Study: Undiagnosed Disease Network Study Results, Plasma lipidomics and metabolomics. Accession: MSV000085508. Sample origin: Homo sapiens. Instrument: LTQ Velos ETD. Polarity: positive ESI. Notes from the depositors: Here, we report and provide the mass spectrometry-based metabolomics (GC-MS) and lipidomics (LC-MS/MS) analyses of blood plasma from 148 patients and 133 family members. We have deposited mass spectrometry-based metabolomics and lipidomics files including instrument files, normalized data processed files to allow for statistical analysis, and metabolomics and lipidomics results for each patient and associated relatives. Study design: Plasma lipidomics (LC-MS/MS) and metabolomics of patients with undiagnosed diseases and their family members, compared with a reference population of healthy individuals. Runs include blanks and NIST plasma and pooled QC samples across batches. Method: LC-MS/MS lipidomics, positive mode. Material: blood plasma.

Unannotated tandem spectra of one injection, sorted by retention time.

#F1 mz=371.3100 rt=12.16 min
[111.0709,4]
[129.0363,28]
[147.0252,24]
[177.1972,5]
[241.1304,30]
[259.1442,100]
[268.2463,4]
[283.1311,5]
[311.2473,5]
[325.3155,4]
[335.3251,3]
[353.2264,18]
[354.1953,4]

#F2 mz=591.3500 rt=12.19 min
[363.2197,9]
[377.2780,8]
[387.2962,7]
[401.2957,8]
[403.3083,7]
[405.2526,8]
[445.3539,8]
[459.3431,15]
[461.3376,41]
[473.4209,8]
[477.3915,11]
[487.3130,9]
[491.3363,11]
[493.2502,11]
[503.3743,21]
[515.3831,11]
[517.3694,20]
[529.5508,8]
[531.3389,32]
[533.3345,28]
[545.5602,10]
[547.4743,14]
[555.5184,12]
[556.4535,16]
[563.2596,8]
[572.6957,26]
[573.5063,100]
[574.4211,47]

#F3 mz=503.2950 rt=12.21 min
[251.1270,6]
[255.1350,7]
[264.2828,6]
[265.2406,9]
[281.0273,9]
[283.2050,6]
[371.2852,6]
[373.1741,8]
[377.3127,6]
[389.2732,6]
[391.0824,5]
[405.2791,6]
[415.3037,11]
[421.1044,6]
[425.2823,6]
[427.2853,7]
[429.2657,9]
[443.3257,21]
[445.1126,14]
[447.2609,13]
[459.2346,12]
[467.2057,13]
[468.3242,11]
[471.4887,13]
[485.3702,100]
[486.2805,61]
[492.7261,5]
[494.6655,13]

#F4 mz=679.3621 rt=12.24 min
[247.1424,9]
[363.2656,8]
[365.2546,8]
[385.2458,10]
[391.2865,9]
[405.2998,12]
[425.4144,8]
[433.2612,16]
[435.3823,11]
[453.3590,12]
[475.2171,9]
[477.3063,8]
[507.4585,8]
[517.3972,10]
[535.3825,9]
[549.3428,38]
[585.4609,9]
[591.6068,13]
[605.4245,27]
[619.2817,47]
[620.8053,12]
[621.4216,17]
[635.1332,12]
[643.2958,14]
[644.3112,8]
[649.9014,8]
[661.4760,100]
[662.5496,78]

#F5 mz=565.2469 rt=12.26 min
[215.1295,4]
[241.2021,4]
[271.1891,9]
[279.1283,5]
[335.1752,17]
[453.1311,6]
[509.1836,100]
[547.4265,3]

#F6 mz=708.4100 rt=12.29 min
[223.2371,12]
[307.1332,16]
[404.3757,20]
[448.3094,14]
[478.3832,32]
[494.4586,18]
[518.3753,17]
[533.4611,24]
[576.3447,22]
[578.3217,43]
[591.4205,12]
[603.6264,14]
[606.4955,20]
[619.5933,18]
[621.4071,100]
[622.2913,13]
[632.5283,17]
[634.5900,12]
[647.5864,33]
[648.4154,27]
[650.5806,32]
[663.6786,12]
[672.6520,16]
[673.5390,50]
[689.7457,47]
[690.5764,56]
[691.4697,72]
[699.4716,25]

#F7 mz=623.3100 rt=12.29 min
[147.1167,10]
[148.1201,6]
[189.1634,3]
[190.1668,2]
[223.0514,2]
[239.0465,3]
[244.9972,10]
[246.0005,3]
[295.1089,4]
[296.1131,3]
[321.0285,4]
[377.0912,9]
[378.0945,8]
[433.1535,48]
[434.1570,72]
[435.1596,15]
[510.1890,3]
[566.2504,3]
[623.3159,100]

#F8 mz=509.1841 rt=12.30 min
[223.0634,12]
[279.1754,8]
[397.0973,5]
[453.1506,100]
[460.0955,5]

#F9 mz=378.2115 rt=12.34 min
[97.1127,39]
[99.0477,45]
[101.0853,14]
[111.1302,18]
[113.0693,19]
[115.0775,28]
[123.0369,27]
[127.1083,8]
[131.1037,10]
[137.0181,7]
[141.1139,29]
[142.0634,5]
[153.1964,9]
[155.0966,11]
[157.1052,36]
[171.1755,9]
[195.1262,6]
[248.1563,40]
[317.7527,8]
[318.3954,7]
[320.1454,8]
[321.2245,9]
[322.0368,11]
[332.3366,11]
[342.3061,7]
[343.2016,15]
[360.1331,100]
[361.1835,60]

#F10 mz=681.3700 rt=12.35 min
[262.2877,22]
[365.2769,16]
[393.2557,21]
[395.1950,19]
[407.3088,18]
[421.3745,15]
[435.2763,16]
[437.3506,23]
[449.3181,20]
[451.1819,17]
[493.3489,17]
[495.3521,15]
[500.5425,40]
[501.5692,19]
[507.3641,18]
[509.2827,15]
[549.3177,19]
[551.3393,67]
[593.2367,42]
[605.4342,15]
[607.4147,28]
[621.3433,89]
[622.3912,100]
[623.4171,33]
[662.7540,18]
[663.5036,83]
[664.4115,29]
[672.8330,44]

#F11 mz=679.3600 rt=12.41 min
[375.3099,18]
[379.2032,11]
[391.2686,12]
[393.3432,19]
[433.2476,11]
[435.1713,18]
[451.2858,14]
[461.5072,13]
[493.4619,17]
[505.4478,15]
[521.2895,13]
[549.3784,62]
[563.4019,13]
[574.5972,15]
[591.5147,17]
[603.4236,15]
[605.4767,14]
[619.4802,49]
[621.3387,43]
[623.5020,24]
[626.2211,11]
[633.6370,13]
[635.5026,30]
[643.4252,22]
[644.5765,11]
[649.4508,12]
[661.4609,100]
[662.4941,79]

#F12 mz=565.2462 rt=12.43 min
[95.0853,5]
[99.0436,4]
[104.1067,100]
[105.1097,5]
[123.0417,4]
[133.0859,9]
[159.0805,11]
[184.0731,20]
[193.0404,6]
[193.0828,4]
[209.0797,6]
[215.1426,32]
[223.0515,54]
[223.0914,5]
[231.9865,3]
[237.1117,3]
[241.0602,7]
[243.1752,11]
[271.2051,42]
[279.1141,60]
[281.1278,4]
[335.1754,20]
[377.0913,8]
[397.0578,7]
[427.3434,4]
[453.1226,42]
[509.1851,82]
[565.2451,40]

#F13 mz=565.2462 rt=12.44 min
[215.1590,4]
[241.1871,5]
[271.1515,12]
[279.0713,8]
[321.1228,3]
[335.1377,22]
[435.3041,6]
[453.0790,8]
[477.3100,4]
[505.3203,11]
[507.3746,6]
[509.1619,100]
[546.5117,9]
[547.4083,46]
[548.3814,18]

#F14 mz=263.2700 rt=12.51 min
[104.9921,12]
[132.1382,100]
[217.1585,3]
[245.1173,3]
[245.1531,8]
[245.2259,4]

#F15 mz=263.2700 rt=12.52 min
[132.1295,100]
[146.1566,3]
[245.1758,27]

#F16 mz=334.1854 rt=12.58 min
[97.0990,35]
[99.0524,27]
[101.1357,39]
[109.1068,20]
[111.0130,10]
[113.0669,23]
[115.1281,20]
[123.0668,26]
[125.0670,7]
[131.1322,18]
[139.1174,9]
[141.1656,10]
[149.1028,21]
[153.2014,8]
[157.1302,29]
[167.1410,24]
[169.0627,40]
[171.1187,27]
[191.1439,8]
[215.1851,15]
[246.2719,7]
[274.2226,17]
[276.2071,8]
[289.2076,11]
[298.1011,14]
[299.2718,25]
[316.2112,100]
[317.2414,98]

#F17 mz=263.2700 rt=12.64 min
[104.9921,11]
[132.1381,100]
[137.0960,3]
[203.1062,4]
[217.1215,3]
[217.1588,3]
[245.1167,4]
[245.1533,7]
[245.1895,3]
[245.2265,4]

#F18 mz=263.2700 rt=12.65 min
[132.1288,100]
[245.1500,27]

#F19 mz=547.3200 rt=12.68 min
[123.0952,5]
[305.2245,6]
[311.2067,4]
[319.1962,7]
[337.3551,5]
[343.2872,6]
[345.2911,6]
[359.2761,9]
[361.3930,8]
[385.2556,5]
[389.3105,5]
[393.3458,5]
[403.1814,5]
[417.2502,23]
[459.2982,11]
[471.2351,7]
[473.4872,7]
[475.2177,8]
[485.3748,9]
[487.2770,24]
[489.2370,19]
[501.3664,5]
[503.2403,10]
[511.3553,14]
[512.2772,10]
[528.6245,32]
[529.4584,100]
[530.2847,64]

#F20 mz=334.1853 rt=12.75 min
[99.0691,17]
[101.0878,30]
[109.1506,13]
[111.1186,13]
[113.0899,25]
[115.0506,27]
[123.1341,15]
[131.0882,10]
[141.1792,9]
[149.0747,6]
[152.9650,12]
[155.1695,7]
[157.1516,28]
[167.1268,12]
[169.1220,25]
[171.1040,29]
[181.1067,9]
[183.0187,8]
[204.2226,6]
[215.1298,13]
[220.2264,7]
[247.2237,12]
[257.2218,7]
[274.2765,13]
[276.0631,9]
[299.2443,17]
[316.2999,79]
[317.2438,100]

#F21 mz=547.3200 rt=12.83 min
[123.0251,6]
[195.0671,5]
[347.2356,5]
[357.2261,5]
[361.3091,4]
[389.2609,5]
[397.3133,5]
[405.3534,4]
[417.2944,26]
[447.2981,7]
[459.1700,13]
[470.3409,4]
[471.3964,5]
[473.2514,9]
[485.4381,8]
[487.2482,30]
[489.2482,21]
[501.4975,9]
[503.3025,9]
[511.3486,6]
[512.2665,12]
[515.3494,4]
[525.1036,6]
[528.6465,30]
[529.5018,100]
[530.3922,54]
[538.0870,10]
[538.9701,5]

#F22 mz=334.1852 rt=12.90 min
[99.1180,22]
[101.0931,27]
[109.1332,22]
[113.1272,22]
[115.1576,31]
[121.1495,10]
[123.1397,11]
[127.1325,6]
[149.1559,9]
[157.1345,20]
[169.0703,21]
[171.1509,39]
[187.2150,7]
[204.2187,9]
[215.2047,10]
[229.1820,7]
[256.2461,10]
[257.1132,9]
[274.0865,16]
[275.0910,8]
[276.2043,7]
[277.1571,7]
[292.3123,8]
[298.3093,8]
[299.1861,20]
[306.3775,14]
[316.2204,76]
[317.1500,100]

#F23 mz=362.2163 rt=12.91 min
[95.1341,4]
[99.0092,25]
[101.0940,9]
[109.1430,6]
[110.9397,6]
[113.0869,14]
[115.1219,12]
[121.1251,4]
[123.0350,6]
[132.1275,3]
[139.0668,6]
[141.1398,4]
[157.1013,12]
[181.2106,5]
[215.1497,5]
[231.9490,6]
[285.0291,3]
[287.2971,5]
[302.1398,5]
[303.2283,4]
[316.1805,4]
[318.3788,5]
[325.9972,4]
[327.1585,14]
[334.0252,4]
[343.2197,3]
[344.2253,31]
[345.1642,100]

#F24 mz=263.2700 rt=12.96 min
[104.9920,12]
[132.1381,100]
[245.1166,3]
[245.1531,7]
[245.2256,4]

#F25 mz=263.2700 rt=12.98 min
[132.1107,100]
[217.1468,3]
[245.1712,24]

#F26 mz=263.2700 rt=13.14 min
[104.9920,12]
[132.1381,100]
[203.1066,3]
[245.1167,4]
[245.1530,7]
[245.2260,6]

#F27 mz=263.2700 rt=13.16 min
[132.1193,100]
[245.2115,25]

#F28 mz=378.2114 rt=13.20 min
[95.0533,15]
[97.1127,32]
[99.0669,44]
[101.1239,31]
[111.0629,22]
[113.0542,18]
[115.0337,35]
[121.1209,8]
[123.1469,33]
[131.0675,9]
[137.1403,14]
[141.0963,24]
[142.1283,14]
[155.0203,13]
[157.1230,36]
[159.0959,10]
[171.1502,7]
[195.1220,9]
[248.1866,26]
[287.1389,9]
[318.2565,21]
[319.2724,8]
[329.7621,7]
[334.2453,8]
[342.1454,9]
[343.2003,18]
[360.1420,100]
[361.2190,72]

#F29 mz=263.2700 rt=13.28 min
[104.9921,12]
[132.1381,100]
[245.1166,4]
[245.1531,8]
[245.2259,5]

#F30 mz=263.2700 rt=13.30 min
[132.1403,100]
[146.1538,3]
[245.1693,23]
